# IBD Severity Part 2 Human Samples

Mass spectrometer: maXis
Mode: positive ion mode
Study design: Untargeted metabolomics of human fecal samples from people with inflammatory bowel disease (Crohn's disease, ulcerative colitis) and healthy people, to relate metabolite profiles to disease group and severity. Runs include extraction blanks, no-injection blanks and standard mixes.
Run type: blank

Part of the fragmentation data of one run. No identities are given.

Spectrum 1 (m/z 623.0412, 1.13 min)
540.0073 10000 / 477.9877 4343 / 558.0178 3873 / 475.9946 2911 / 393.9698 2355 / 415.9716 1487 / 413.9791 1438 / 455.9855 1358 / 541.0067 1215 / 351.9593 775 / 457.9829 761 / 478.9928 698 / 353.9534 618 / 411.9770 501

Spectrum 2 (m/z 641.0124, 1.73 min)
602.0286 10000 / 622.0184 9917 / 434.8924 4753

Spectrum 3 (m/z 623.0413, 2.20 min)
540.0051 10000 / 477.9902 3969 / 558.0165 3748 / 393.9706 2226 / 455.9878 2049 / 413.9789 1535 / 475.9933 1472 / 415.9703 1175 / 331.9524 967 / 541.0096 890 / 351.9606 634 / 457.9882 600 / 559.0219 508 / 125.9915 497

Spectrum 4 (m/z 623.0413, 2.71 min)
540.0065 10000 / 477.9894 3641 / 558.0148 2488 / 475.9945 1826 / 413.9752 1604 / 393.9705 1515 / 455.9869 1430 / 415.9726 1257 / 331.9538 785 / 541.0056 654 / 289.9434 577 / 290.9258 556 / 457.9876 517 / 351.9586 431

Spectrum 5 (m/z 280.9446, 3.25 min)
124.0866 10000 / 108.0442 8730 / 92.0492 2874 / 156.0104 1550 / 204.0469 1080 / 95.0613 897 / 125.0696 871 / 125.0880 862 / 122.0669 810 / 186.0351 801 / 108.0700 706 / 84.9598 592 / 157.0189 583 / 123.0821 540

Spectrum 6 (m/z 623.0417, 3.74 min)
540.0072 10000 / 477.9894 2699 / 558.0187 2129 / 475.9948 1968 / 393.9690 1423 / 455.9887 1371 / 413.9781 1272 / 331.9531 1141 / 415.9730 949 / 541.0055 834 / 351.9635 648 / 457.9873 583 / 602.0267 486 / 269.9349 424

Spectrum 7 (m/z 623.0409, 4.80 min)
540.0060 10000 / 477.9895 3266 / 558.0206 3141 / 475.9980 2939 / 455.9830 2055 / 393.9707 1810 / 415.9748 1257 / 541.0065 1124 / 413.9760 981 / 457.9839 824 / 353.9601 802 / 331.9532 783 / 351.9576 662 / 478.9877 634 / 311.9471 524

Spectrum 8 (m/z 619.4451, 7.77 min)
540.0065 10000 / 477.9890 4387 / 558.0171 3865 / 619.4407 2957 / 475.9959 2264 / 393.9733 2145 / 455.9898 2118 / 413.9813 1333 / 415.9663 1189 / 269.9358 1057 / 353.9554 594 / 290.9282 583 / 351.9594 583 / 457.9758 575 / 333.9482 563 / 125.9926 548 / 541.0220 486 / 349.9617 470 / 311.9425 443 / 602.0179 416 / 80.9476 412 / 289.9456 412 / 123.9969 369 / 416.9573 350 / 496.0070 330 / 414.9553 326 / 398.9682 315 / 391.9726 303 / 208.9620 299 / 331.9546 295 / 559.0167 295 / 373.9628 287 / 456.9980 284 / 288.9288 276 / 395.9735 245 / 478.9829 245

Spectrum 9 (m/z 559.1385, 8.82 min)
80.9485 10000 / 184.8861 7853 / 225.0508 7471

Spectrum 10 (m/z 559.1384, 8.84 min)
559.1304 10000 / 184.8924 370 / 357.0735 309 / 295.1517 241 / 242.8427 218

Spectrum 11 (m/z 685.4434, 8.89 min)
685.4340 10000 / 683.3087 582

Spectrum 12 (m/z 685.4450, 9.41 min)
284.8121 10000 / 679.4823 6298 / 80.9485 5999 / 266.9786 5999

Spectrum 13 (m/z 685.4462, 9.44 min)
685.4376 10000 / 284.8091 751 / 342.7697 439 / 455.1925 345 / 276.8150 328

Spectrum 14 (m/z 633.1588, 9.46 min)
633.1494 10000 / 355.0684 267 / 80.9485 188 / 225.0621 176 / 357.0704 166 / 224.0633 151 / 287.0121 145 / 225.0415 143 / 356.0692 137 / 630.4332 126 / 247.0036 124 / 373.0984 124

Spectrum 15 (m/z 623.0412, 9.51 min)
540.0036 10000 / 477.9869 3793 / 558.0142 2770 / 393.9709 1533 / 415.9746 1440 / 475.9934 1335 / 541.0039 1108 / 455.9863 1027 / 331.9566 773 / 542.0106 773 / 351.9629 756 / 333.9538 659 / 413.9728 619 / 353.9547 602 / 309.9629 558 / 457.9928 513 / 391.9816 497 / 184.8884 477 / 290.9275 473 / 414.9600 461 / 478.9902 461 / 494.0009 461 / 311.9450 437

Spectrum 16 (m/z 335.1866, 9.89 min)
83.0855 10000 / 97.1010 6758 / 69.0699 6304 / 95.0851 6138 / 93.0699 5034 / 97.0648 4578 / 107.0856 4526 / 121.1010 4443 / 81.0698 3940 / 135.1168 3906 / 114.0910 3887 / 100.0760 3757 / 79.0543 3469 / 111.0800 3223 / 109.1003 3044 / 149.1315 2408 / 125.0954 2002 / 71.0863 1836 / 139.1119 1777 / 111.1169 1692 / 86.0601 1602 / 128.1076 1578 / 67.0542 1498 / 296.3302 1359 / 83.0495 1292 / 85.1010 1284 / 123.1168 1061 / 163.1496 985 / 91.0549 939 / 142.1229 901 / 72.0808 865 / 321.3136 769 / 153.1274 742 / 156.1390 724 / 303.3048 657 / 114.1273 642

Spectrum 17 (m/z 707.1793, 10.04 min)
707.1702 10000 / 357.0674 490 / 355.0728 348 / 223.0627 279 / 358.0667 266 / 356.0696 261 / 360.0317 241 / 225.0591 172 / 551.3232 172 / 373.1028 167 / 299.0667 163 / 359.0247 152 / 287.0134 144 / 361.0283 139 / 431.0874 139 / 496.2646 134 / 300.0591 124 / 371.0947 122 / 73.0471 117 / 360.3207 117 / 430.0832 107 / 167.1181 106 / 448.1310 104 / 447.1213 102 / 282.8995 101 / 316.1382 97 / 395.1283 97 / 87.9754 96 / 190.9043 94 / 267.0076 94

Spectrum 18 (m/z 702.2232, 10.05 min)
355.0691 10000 / 223.0627 4158 / 357.0697 3623 / 299.0613 3201 / 356.0702 3052 / 359.0257 2798 / 341.0164 2211 / 429.0900 2054 / 371.1019 1980 / 285.0094 1840 / 281.0511 1832 / 224.0656 1782 / 297.0810 1526 / 358.0651 1394 / 266.9988 1262 / 301.0631 1205 / 360.0281 1039 / 430.0855 1039 / 373.0971 957 / 300.0603 924 / 80.9473 908 / 90.9769 891 / 298.0902 850 / 149.0504 792 / 361.0262 784 / 372.1056 784 / 167.0561 578 / 282.0504 569 / 445.1111 544 / 374.0981 536 / 73.0456 487 / 362.0222 479 / 432.0852 479

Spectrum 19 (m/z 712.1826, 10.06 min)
709.1664 10000 / 710.1669 6079 / 708.1689 1031

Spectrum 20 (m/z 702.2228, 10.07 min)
355.0708 10000 / 359.0258 4585 / 357.0667 4551 / 371.1019 4458 / 356.0712 4307 / 429.0861 3730 / 223.0654 3579 / 299.0607 3477 / 285.0099 3152 / 281.0529 2852 / 445.1225 2632 / 73.0463 2379 / 431.0844 1963 / 297.0844 1893 / 341.0206 1870 / 358.0692 1339 / 225.0448 1224 / 266.9964 1166 / 149.0423 1108 / 300.0679 1108 / 224.0640 1005 / 373.0880 1005 / 361.3256 935 / 167.0549 854 / 286.0106 843 / 430.0791 831 / 372.0966 774 / 360.0358 739 / 295.1200 693 / 312.8387 681 / 447.0948 658

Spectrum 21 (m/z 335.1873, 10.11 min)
83.0853 10000 / 97.1011 8394 / 69.0699 7842 / 95.0858 6519 / 135.1174 5532 / 93.0695 4707 / 100.0753 4421 / 125.0948 4375 / 97.0641 4265 / 107.0861 4172 / 109.1016 4043 / 121.1008 3979 / 79.0540 3364 / 139.1118 2637 / 114.0905 2610 / 111.0801 2242 / 128.1055 2114 / 149.1321 2114 / 81.0710 2068 / 111.1166 1857 / 163.1485 1664 / 296.3304 1664 / 123.1166 1654 / 177.1625 1562 / 142.1202 1342 / 91.0523 1287 / 153.1288 1287 / 67.0545 1241 / 191.1770 1130 / 100.1140 1121 / 86.0606 1066 / 167.1426 1066 / 303.3039 956 / 71.0850 892 / 181.1567 864 / 83.0508 781

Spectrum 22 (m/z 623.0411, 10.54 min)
540.0055 10000 / 623.0327 9418 / 477.9887 3806 / 558.0183 2605 / 455.9861 1782 / 475.9921 1773 / 413.9751 1673 / 415.9742 1036 / 393.9694 955 / 204.9771 846 / 351.9580 822 / 333.9529 742 / 541.0151 727 / 331.9519 675 / 352.9484 651 / 353.9555 532 / 290.0088 523 / 395.9673 518 / 621.5004 471 / 330.9435 466 / 177.0945 437

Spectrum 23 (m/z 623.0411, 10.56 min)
540.0063 10000 / 477.9910 3288 / 558.0176 2119 / 475.9907 1525 / 413.9745 1500 / 455.9918 1302 / 541.0129 1283 / 393.9696 1227 / 415.9760 936 / 559.0210 648 / 373.9662 595 / 284.8161 589 / 457.9780 536 / 291.9422 508 / 478.9931 486 / 351.9569 456 / 391.9715 452 / 289.9384 421 / 371.9630 418 / 456.9898 397 / 353.9564 394 / 285.9501 390 / 496.0005 390 / 395.9637 381 / 329.9612 372

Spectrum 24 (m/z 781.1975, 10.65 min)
781.1885 10000 / 355.0693 1178 / 357.0672 758 / 372.1021 740 / 373.1016 640 / 356.0770 562 / 359.0307 423 / 282.0533 388 / 223.0670 343 / 301.0530 334 / 285.0187 293 / 374.1011 278 / 298.0826 269 / 281.0500 264 / 342.7791 264 / 430.0972 258 / 779.5241 258 / 299.0596 249 / 225.0621 240 / 184.9787 225 / 300.0611 198 / 358.0635 181 / 226.0432 178 / 209.0806 175 / 167.0538 172 / 343.0219 169 / 374.8175 169

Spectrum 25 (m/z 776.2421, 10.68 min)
355.0704 10000 / 371.0990 5269 / 356.0685 5015 / 429.0891 3708 / 223.0642 3154 / 299.0623 3096 / 430.0882 2710 / 359.0317 2559 / 297.0830 2056 / 445.1220 1980 / 372.0916 1720 / 373.0905 1477 / 281.0549 1443 / 285.0117 1401 / 357.0646 1376 / 149.0462 1149 / 360.0321 1107 / 344.9971 898 / 432.0799 898 / 342.7733 822 / 300.0573 797 / 147.0662 772 / 446.1162 746 / 503.1165 713 / 341.0177 705 / 225.0488 688 / 415.0437 671 / 221.0796 638 / 73.0470 629 / 301.0649 612 / 327.1715 596 / 465.0078 587 / 431.0893 579 / 298.0871 554 / 167.0537 537 / 358.0625 537

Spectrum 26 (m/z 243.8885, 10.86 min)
124.0867 10000 / 148.0873 1798 / 133.9743 1183 / 107.0591 1013 / 202.8704 918 / 165.1081 899 / 115.9658 786 / 184.8829 776 / 228.8971 691 / 211.8865 643 / 82.0668 634 / 143.9706 634 / 116.9711 605 / 132.9664 568 / 189.1145 539

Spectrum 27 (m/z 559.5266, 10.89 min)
90.9756 10000 / 284.8068 8476 / 557.4878 8476 / 184.8901 7480 / 330.8427 7480 / 140.0692 5802 / 255.1178 5420 / 519.2702 5191 / 193.0858 5116 / 323.1406 5116 / 158.9638 4655 / 177.0972 4580 / 107.9645 4505 / 181.0817 4505 / 209.0843 4426

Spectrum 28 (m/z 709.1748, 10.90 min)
709.1656 10000 / 707.1699 6470 / 663.4546 6035 / 216.9227 3406 / 607.3906 3264 / 226.9505 2761 / 206.8954 2622 / 707.4492 2415 / 664.4548 2245 / 336.9259 2223 / 123.0421 1935 / 218.9209 1772 / 705.4889 1676 / 80.9480 1617 / 665.4639 1366 / 706.4808 1248 / 190.9026 1241 / 311.1428 1137 / 200.9510 1115 / 410.8540 1115 / 223.0969 1049 / 295.1156 989 / 705.3935 975 / 298.8611 967 / 137.0581 953 / 191.9030 953 / 367.1780 953 / 707.3729 945 / 295.1538 916 / 323.1533 908 / 162.9067 872 / 280.8930 850 / 548.8313 842 / 332.9044 834 / 198.8645 827 / 237.1076 827

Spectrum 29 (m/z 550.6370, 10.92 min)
550.6307 10000 / 80.9485 1191 / 237.1160 905 / 90.9730 670 / 547.3833 600 / 307.1499 574 / 185.0261 513

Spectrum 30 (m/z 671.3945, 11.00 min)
671.3844 10000 / 669.3187 963 / 80.9475 809 / 137.0553 809 / 307.1413 751 / 284.8127 732 / 167.9268 607 / 669.3892 597 / 206.8948 578

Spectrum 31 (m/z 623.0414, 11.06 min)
623.0329 10000 / 540.0070 7628 / 477.9889 2869 / 475.9891 1903 / 393.9701 1791 / 558.0184 1567 / 455.9879 1391 / 415.9732 810 / 216.9198 698 / 413.9734 629 / 80.9475 613 / 541.0050 581 / 226.9476 571 / 331.9547 554 / 158.9651 485 / 395.9638 432 / 90.9765 427 / 457.9842 400 / 563.3126 389 / 289.9435 379 / 205.0849 347 / 212.9212 336 / 203.0280 331 / 204.9833 331 / 351.9570 331 / 494.0187 331 / 542.0142 331 / 559.0182 331 / 307.1507 320 / 125.9890 315 / 284.8187 315 / 479.0045 309 / 270.9158 304

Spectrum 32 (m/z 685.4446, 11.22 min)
685.4363 10000 / 226.9523 1311 / 216.9217 585 / 253.1033 450 / 369.1938 450 / 197.0804 437 / 137.0570 430 / 311.1600 417 / 209.0811 403 / 683.5621 403 / 158.9624 396 / 80.9480 383

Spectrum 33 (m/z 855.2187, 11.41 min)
855.2093 10000 / 355.0654 2307 / 356.0672 1382 / 344.8713 827 / 140.0640 711 / 301.0569 703 / 357.0684 695 / 360.0354 620 / 251.1209 595 / 420.8419 529 / 432.0831 513 / 158.9610 504 / 331.0720 488 / 431.0843 488 / 515.7521 488 / 298.8691 480

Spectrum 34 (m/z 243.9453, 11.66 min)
124.0866 10000 / 148.0870 2554 / 107.0585 1647 / 83.0606 1438 / 117.9578 506

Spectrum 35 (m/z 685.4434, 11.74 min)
685.4401 10000 / 216.9229 2134 / 226.9527 1588 / 158.9656 1282 / 218.9202 1113 / 233.0379 668 / 200.9509 560 / 280.8890 560 / 683.6320 560 / 90.9761 545 / 383.0146 529 / 80.9456 491 / 330.8424 468 / 461.2806 453 / 331.9176 445 / 421.9952 437

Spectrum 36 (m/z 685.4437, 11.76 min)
685.4382 10000 / 158.9632 1771 / 216.9247 1572 / 218.9179 1432 / 226.9504 1267 / 280.8922 786 / 164.0769 704 / 80.9471 679 / 268.8265 621 / 208.8942 612 / 308.8881 571 / 206.8922 563 / 156.9811 497 / 642.9805 480 / 429.0539 472

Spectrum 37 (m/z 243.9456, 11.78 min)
124.0872 10000 / 148.0878 1899 / 83.0602 1527 / 107.0621 1181 / 135.9695 974 / 133.9730 685 / 148.9603 537

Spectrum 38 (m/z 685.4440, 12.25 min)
685.4350 10000 / 216.9247 2964 / 226.9537 2159 / 218.9172 1277 / 158.9672 1148 / 90.9768 677 / 282.8904 677 / 306.8936 626 / 379.1799 626 / 80.9480 548 / 652.8126 506 / 177.0121 497 / 260.9774 488

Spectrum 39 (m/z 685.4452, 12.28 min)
216.9220 10000 / 158.9671 9196 / 90.9765 8507 / 226.9504 8163 / 206.8943 4139 / 148.9807 4024 / 218.9134 3967 / 354.9759 3679 / 284.9136 3505 / 208.8901 3333

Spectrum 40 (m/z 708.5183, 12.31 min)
226.9526 10000 / 200.9512 5884 / 216.9227 5293 / 663.4539 4321 / 607.3947 2695 / 158.9646 2461 / 336.9258 2336 / 664.4597 2301 / 243.9413 2191 / 218.9216 1819 / 608.3975 1487 / 80.9486 1425 / 64.9777 1166 / 342.8718 1036 / 708.5089 1010 / 268.9381 974 / 352.8983 969 / 437.1923 948 / 306.8978 938 / 551.3302 928 / 404.9160 834 / 705.4109 818 / 90.9757 808 / 206.8968 767 / 237.1128 705 / 344.8645 643 / 320.8661 611 / 181.0865 591 / 372.9887 591 / 354.8954 586 / 280.8941 580 / 369.8969 575 / 341.1685 549 / 217.9315 534 / 276.8767 529 / 369.1987 523
